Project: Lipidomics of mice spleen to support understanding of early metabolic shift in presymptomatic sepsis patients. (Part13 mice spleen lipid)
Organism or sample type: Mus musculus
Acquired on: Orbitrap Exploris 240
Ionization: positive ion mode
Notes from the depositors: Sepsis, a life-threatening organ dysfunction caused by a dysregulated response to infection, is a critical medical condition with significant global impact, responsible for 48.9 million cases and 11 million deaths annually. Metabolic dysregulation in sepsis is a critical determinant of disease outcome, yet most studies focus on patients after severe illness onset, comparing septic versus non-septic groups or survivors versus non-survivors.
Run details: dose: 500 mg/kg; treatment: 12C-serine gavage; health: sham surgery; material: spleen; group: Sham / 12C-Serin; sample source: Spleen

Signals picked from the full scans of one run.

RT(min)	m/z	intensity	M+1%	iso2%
9.01	820.621	4.3e6	53	-
9.02	810.601	3.6e7	50	14
9.06	731.606	2.1e7	43	11
9.07	744.590	2.0e7	48	13
9.10	834.601	3.5e7	53	-
9.17	756.551	4.0e7	45	11
9.17	750.543	4.0e7	47	13
9.17	860.615	2.5e6	54	-
9.18	734.569	1.0e9	44	11
9.18	1468.132	1.3e7	88	40
9.18	772.526	1.0e7	44	17
9.18	836.614	8.0e6	43	16
9.18	1484.104	3.1e6	94	56
9.19	202.078	7.2e6	10	-
9.21	771.609	6.2e6	-	-
9.22	840.575	6.1e6	58	-
9.24	770.605	1.4e7	-	-
9.45	700.528	3.5e6	43	15
9.45	726.543	2.8e6	51	15
9.46	782.567	1.6e7	47	13
9.46	798.541	3.8e6	46	19
9.47	760.585	3.2e8	46	12
9.55	818.279	5.5e7	75	63
9.56	610.184	1.2e7	57	40
9.60	752.559	4.4e6	51	14
9.69	611.609	2.7e6	43	10
9.71	538.519	1.1e7	37	8
9.71	560.501	6.2e6	38	8
9.72	520.509	6.9e6	40	9
9.73	768.554	5.6e6	54	13
9.73	790.560	5.0e6	48	-
9.79	810.600	2.5e8	51	14
9.79	792.554	3.5e7	51	15
9.79	832.582	1.3e7	49	15
9.79	848.556	3.4e6	57	19
9.80	770.605	3.0e6	50	13
9.80	202.078	2.9e6	14	-
9.81	808.583	2.9e6	-	-
9.82	786.601	5.9e7	47	13
9.87	894.187	2.3e7	83	72
9.87	834.220	6.6e6	74	66
9.88	836.616	1.8e7	54	17
9.88	922.218	5.2e6	85	73
10.19	984.237	4.9e6	94	87
10.20	786.601	9.6e7	48	13
10.20	808.583	3.4e6	52	-
10.22	718.538	4.6e6	43	13
10.23	812.616	7.2e6	50	15
10.33	1044.204	3.9e6	99	94
10.43	774.253	1.6e7	76	63
10.44	862.251	8.1e6	74	64
10.48	834.220	4.9e7	80	68
10.48	817.193	4.8e6	68	57
10.48	876.267	2.6e6	78	62
10.52	1054.352	9.5e6	93	86
10.52	718.575	4.9e6	45	18
10.52	1040.331	3.5e6	104	91
10.53	1026.320	1.4e7	101	87
10.53	790.535	3.6e6	63	16
10.55	998.289	2.8e8	94	88
10.55	768.554	1.1e8	50	13
10.55	202.078	6.8e6	-	-
10.55	744.553	3.7e6	43	-
10.57	764.575	1.2e7	50	13
10.58	736.543	2.2e8	54	14
10.58	748.585	3.6e6	-	-
10.59	1342.927	1.5e7	89	43
10.59	1370.957	5.3e6	82	43
10.61	663.454	1.1e8	46	12
10.61	680.480	7.9e7	47	12
10.61	708.512	5.8e7	49	13
10.61	722.528	3.2e7	51	13
10.61	1398.990	2.2e7	102	52
10.61	685.436	1.7e7	47	-
10.61	701.410	1.4e7	48	17
10.61	750.558	7.0e6	50	-
10.62	706.496	5.3e6	62	-
10.62	1347.882	3.6e6	92	45
10.65	794.569	7.6e6	51	15
10.65	796.621	5.4e6	54	-
10.75	984.237	3.4e6	91	83
10.94	834.220	2.7e6	83	66
10.95	720.590	2.6e7	44	11
10.95	634.541	5.8e6	42	11
10.98	655.470	3.5e6	42	14
10.99	639.496	3.9e6	44	11
11.00	812.616	1.0e7	51	14
11.00	744.554	1.0e7	49	14
11.07	752.559	1.3e7	47	13
11.08	776.559	7.1e6	49	-
11.12	746.606	4.4e7	47	12
11.45	834.220	1.1e7	80	68
11.60	796.622	4.2e6	52	14
11.76	736.543	5.2e6	53	13
11.85	770.570	2.6e6	49	13
11.98	838.632	3.6e6	54	16
11.99	752.559	1.2e7	49	13
12.09	759.638	3.8e6	48	13
12.15	984.237	2.9e6	90	85
12.21	762.601	1.6e7	47	12
12.31	684.203	8.2e6	63	49
12.58	892.298	3.3e7	84	72
12.61	811.669	1.6e7	52	15
12.62	788.616	1.5e7	48	13
12.70	908.239	2.7e6	87	74
12.82	1040.299	2.6e6	93	88
12.87	796.585	6.7e6	51	15
13.07	1012.268	2.6e6	93	88
13.08	984.237	8.5e6	91	88
13.09	814.633	3.1e6	51	16
13.14	610.541	1.6e7	41	9
13.14	615.496	1.3e7	38	10
13.14	631.470	5.8e6	38	13
13.16	774.253	1.6e7	74	59
13.16	667.177	5.2e6	64	50
13.16	757.227	4.4e6	63	55
13.18	824.652	3.9e6	44	-
13.19	1102.338	1.8e7	56	35
13.19	1100.338	1.5e7	106	-
13.19	1074.459	3.0e6	-	-
13.20	1072.308	5.1e8	106	104
13.20	1128.370	3.3e7	111	104
13.20	202.078	1.4e7	9	-
13.20	1114.350	8.6e6	98	97
13.20	1073.187	3.5e6	69	-
13.20	203.086	3.1e6	-	-
13.20	1038.270	2.9e6	72	-
13.20	1113.334	2.9e6	-	-
13.20	1094.237	2.8e6	100	57
13.20	1037.273	2.6e6	-	-
13.20	359.029	2.5e6	-	-
13.22	984.237	1.6e7	94	89
13.22	746.569	1.3e7	51	13
13.22	1040.300	1.1e7	83	91
13.22	968.210	3.3e6	85	45
13.22	967.210	2.7e6	-	-
13.23	848.272	3.2e7	76	68
13.23	636.556	3.1e7	41	10
13.23	641.512	1.9e7	42	11
13.24	657.486	8.2e6	43	16
13.24	664.588	3.6e6	44	-
13.24	678.603	2.7e6	53	-
13.28	799.670	2.8e6	49	-
13.30	774.254	2.5e6	77	65
13.32	536.613	4.7e6	42	-
13.32	808.666	3.4e6	52	15
13.32	830.650	3.0e6	51	-
13.38	908.239	3.0e6	88	80
13.40	1044.204	7.7e6	94	92
13.40	1100.267	5.6e6	101	96
13.41	748.622	7.7e6	46	11
13.41	1134.254	4.3e6	105	105
13.41	1191.317	2.7e6	97	-
13.42	780.590	1.0e7	50	16
13.43	744.206	3.9e6	64	57
13.44	924.270	3.0e6	82	81
13.50	1012.268	5.3e6	96	99
13.50	786.308	3.8e6	79	55
13.51	984.237	2.7e7	96	85
13.51	1040.299	1.0e7	101	88
13.51	1026.284	3.9e6	99	83
13.53	782.606	3.0e6	57	15
13.54	924.270	2.0e7	89	78
13.57	730.575	2.8e6	44	8
13.58	966.317	1.1e8	90	84
13.58	1022.380	4.6e6	95	88
13.58	994.348	2.6e6	81	78
13.59	982.258	7.7e6	87	-
13.62	1146.326	5.1e8	109	-
13.62	813.684	2.4e8	51	14
13.62	1202.389	4.6e7	108	-
13.62	835.666	2.8e7	53	16
13.62	202.078	1.3e7	13	-
13.62	780.590	6.5e6	42	-
13.62	851.638	4.2e6	58	23
13.62	1147.494	4.0e6	-	-
13.62	1147.159	3.9e6	89	-
13.62	1168.256	3.4e6	72	59
13.62	1147.194	3.1e6	-	-
13.62	1147.462	3.0e6	-	-
13.62	203.086	2.9e6	-	-
13.62	806.606	2.9e6	32	-
13.62	1167.256	2.5e6	-	-
13.63	1174.357	1.2e7	102	98
13.63	1188.368	8.3e6	107	95
13.63	824.613	2.6e6	75	-
13.64	809.651	6.5e6	50	-
13.65	787.669	4.9e7	51	13
13.65	925.271	8.7e6	80	55
13.65	924.270	8.4e6	-	-
13.65	816.647	6.7e6	55	15
13.65	790.633	5.3e6	44	14
13.66	758.222	1.9e7	71	58
13.66	1135.255	6.8e6	92	63
13.67	591.496	2.2e7	37	8
13.67	1160.003	1.1e7	80	32
13.67	586.541	7.5e6	45	8
13.67	607.470	6.5e6	45	13
13.67	1134.254	5.8e6	-	-
13.67	551.503	5.5e6	39	-
13.67	1190.308	3.9e6	109	-
13.67	814.284	2.6e6	77	59
13.68	684.239	3.2e6	65	47
13.68	680.480	2.6e6	58	16
13.70	742.281	3.0e6	63	50
13.72	612.556	1.2e7	42	10
13.72	617.512	1.1e7	42	8
13.72	633.486	4.4e6	41	12
13.75	922.291	2.6e7	89	-
13.75	662.572	2.0e7	45	11
13.75	667.528	1.4e7	43	11
13.75	683.501	5.9e6	46	19
13.75	1352.206	3.6e6	125	-
13.75	690.603	3.0e6	46	-
13.77	980.333	3.3e6	90	86
13.77	693.566	2.7e6	44	10
13.78	924.271	2.2e7	85	77
13.78	659.502	3.8e6	41	15
13.78	953.303	2.5e6	78	53
13.78	952.302	2.5e6	-	-
13.79	638.572	1.2e7	46	-
13.79	643.528	9.1e6	43	10
13.79	663.454	3.9e6	-	-
13.83	594.582	2.6e6	40	13
13.84	1086.160	2.6e6	102	102
13.86	810.682	1.8e7	54	16
13.86	832.664	1.3e7	52	14
13.86	1176.210	9.9e6	113	-
13.86	1236.177	9.4e6	118	-
13.86	1292.239	7.7e6	119	-
13.86	1232.273	5.8e6	123	-
13.86	815.700	5.4e6	55	14
13.86	1076.286	4.5e6	65	37
13.87	1264.206	2.6e6	99	91
13.88	784.666	6.0e6	52	15
13.88	806.648	4.9e6	47	12
13.88	664.588	2.5e6	49	-
13.89	1026.193	2.1e7	97	95
13.91	646.613	2.0e7	46	10
13.91	668.595	1.2e7	45	10
13.91	719.702	6.3e6	54	15
13.92	628.603	5.7e6	42	10
13.93	1074.288	6.6e6	97	88
13.93	1130.349	4.3e6	105	-
13.94	1220.345	3.7e8	117	-
13.94	1276.408	3.4e7	123	-
13.94	202.078	1.1e7	10	-
13.94	1248.375	1.0e7	111	-
13.94	1262.384	7.3e6	98	105
13.94	1117.243	2.9e6	92	69
13.94	1242.275	2.9e6	93	56
13.94	1222.531	2.6e6	69	51
13.95	737.546	8.9e6	31	7
13.95	801.684	8.8e6	50	13
13.95	1190.315	5.3e6	98	105
13.95	1134.254	3.6e6	102	84
13.98	1329.226	2.9e6	-	-
13.98	1326.227	2.7e6	-	-
13.99	1040.336	8.8e7	99	92
13.99	736.543	1.8e7	-	-
13.99	1096.399	4.5e6	109	96
13.99	1236.176	4.1e6	109	-
13.99	1295.237	3.5e6	-	-
14.00	1058.276	4.7e6	60	38
14.00	1056.277	4.2e6	104	-
14.02	860.326	3.8e6	75	66
14.04	1176.210	2.9e7	111	-
14.04	1232.273	9.2e6	119	-
14.04	1074.287	5.8e6	105	94
14.04	1130.350	3.6e6	99	103
14.04	1204.239	2.7e6	109	105
14.12	1116.243	2.2e7	103	107
14.12	1172.306	5.3e6	115	-
14.13	1327.228	3.2e6	115	-
14.14	997.310	1.5e7	89	57
14.14	996.310	1.5e7	-	-
14.16	1176.210	1.7e7	113	-
14.16	1232.273	7.0e6	122	-
14.18	832.241	9.5e6	78	68
14.19	966.226	1.2e7	87	89
14.20	816.300	2.5e6	77	58
14.21	1294.365	2.4e8	123	-
14.21	1350.427	2.9e7	126	-
14.21	1322.396	7.2e6	122	-
14.21	202.078	6.3e6	10	-
14.21	1336.401	5.7e6	95	108
14.24	815.700	2.5e7	50	14
14.24	837.682	2.6e6	53	-
14.27	619.527	2.9e7	41	9
14.27	614.572	2.7e7	41	10
14.27	1216.065	1.8e7	81	37
14.27	579.535	1.3e7	42	8
14.27	635.501	9.1e6	39	14
14.27	642.603	2.9e6	42	-
14.28	647.459	3.1e7	46	12
14.28	656.619	2.6e6	47	13
14.30	1056.275	5.9e6	103	102
14.31	1114.355	7.0e7	103	99
14.31	1170.417	5.8e6	109	-
14.39	648.629	3.9e7	47	11
14.39	670.611	2.2e7	47	11
14.39	721.718	1.4e7	50	13
14.39	630.619	1.0e7	45	11
14.39	686.585	3.3e6	45	16
14.39	707.704	2.8e6	47	14
14.42	812.698	6.7e6	53	16
14.42	622.614	5.4e6	42	10
14.42	834.679	5.1e6	54	14
14.42	934.345	3.2e6	90	75
14.42	644.596	3.1e6	44	10
14.44	1266.261	3.1e6	122	-
14.45	1056.276	4.3e6	103	93
14.46	1368.384	1.7e8	130	-
14.46	1424.446	2.0e7	141	-
14.46	1070.329	9.5e6	99	99
14.46	1397.413	6.1e6	105	75
14.46	1396.411	4.3e6	-	-
14.46	1410.420	3.8e6	120	-
14.57	906.260	4.9e6	88	78
14.59	1188.373	4.2e7	112	-
14.59	1244.436	3.8e6	124	-
14.63	1206.299	2.6e6	99	94
14.68	1442.403	9.0e7	136	-
14.68	1498.465	5.7e6	120	-
14.68	1470.430	2.8e6	127	-
14.75	1144.347	4.6e6	111	-
14.78	647.559	1.3e7	44	11
14.78	642.603	1.1e7	47	10
14.78	1272.128	5.0e6	83	39
14.78	663.533	4.5e6	42	16
14.86	1262.393	2.9e7	122	-
14.86	1318.455	3.6e6	121	-
14.89	980.279	2.9e6	92	89
14.91	650.645	4.9e6	44	10
14.91	672.627	3.3e6	46	13
14.95	1308.216	2.9e6	129	-
14.96	772.685	1.9e7	53	16
14.96	699.596	1.6e7	49	14
14.96	721.578	9.2e6	49	13
14.96	758.670	2.9e6	49	13
15.00	1218.366	2.6e6	121	-
15.08	1336.411	1.9e7	128	-
15.08	1393.475	3.8e6	101	88
15.08	1392.474	2.7e6	-	-
15.09	812.655	4.4e7	60	18
15.09	817.610	1.4e7	61	18
15.09	868.718	9.8e6	68	25
15.09	840.686	7.1e6	59	19
15.09	854.703	6.6e6	60	21
15.09	833.584	5.9e6	59	24
15.09	795.629	4.3e6	67	21
15.18	1440.991	2.6e6	84	44
15.23	1467.007	1.1e7	86	42
15.29	1410.430	1.3e7	134	-
15.46	1469.022	6.1e6	88	43
15.49	1484.449	6.2e6	137	-
15.63	894.755	4.8e6	64	24
15.70	880.718	6.2e6	64	22
15.70	936.780	3.3e6	74	27
15.73	952.275	2.9e6	179	-
15.79	818.723	2.6e6	59	22
15.83	844.739	7.2e6	61	21
15.83	849.694	3.3e6	61	19
15.84	900.801	3.3e6	58	20
15.86	891.684	3.6e6	61	27
15.88	989.784	5.3e6	141	-
15.88	989.284	2.6e6	-	-
15.90	896.770	3.5e7	63	27
15.90	870.755	1.9e7	59	19
15.90	901.726	1.1e7	63	20
15.90	952.833	1.1e7	66	26
15.90	917.700	6.6e6	57	27
15.90	938.818	5.7e6	71	24
15.90	875.710	5.6e6	61	-
15.90	924.801	4.8e6	60	-
15.90	912.802	3.2e6	63	23
15.91	926.817	7.0e6	62	20
15.92	700.628	8.2e6	49	14
15.93	756.690	7.9e6	49	14
15.93	705.583	4.5e6	51	13
16.07	896.770	3.2e6	-	-
16.07	794.723	2.5e6	53	19
16.08	922.786	2.8e6	68	38
16.10	876.800	7.5e6	58	18
16.10	825.694	4.5e6	63	17
16.10	862.786	2.7e6	60	19
16.11	820.739	1.5e7	56	18
16.12	846.754	5.1e7	59	20
16.12	902.816	1.7e7	60	22
16.12	851.710	1.3e7	62	18
16.12	888.802	8.6e6	61	18
16.12	867.684	5.8e6	63	26
16.17	872.770	1.6e8	62	20
16.17	928.833	3.9e7	63	22
16.17	877.726	2.1e7	62	17
16.17	914.817	1.8e7	65	19
16.17	893.700	8.8e6	63	25
16.17	202.078	5.5e6	11	-
16.18	898.786	1.1e8	63	-
16.18	954.849	2.4e7	73	29
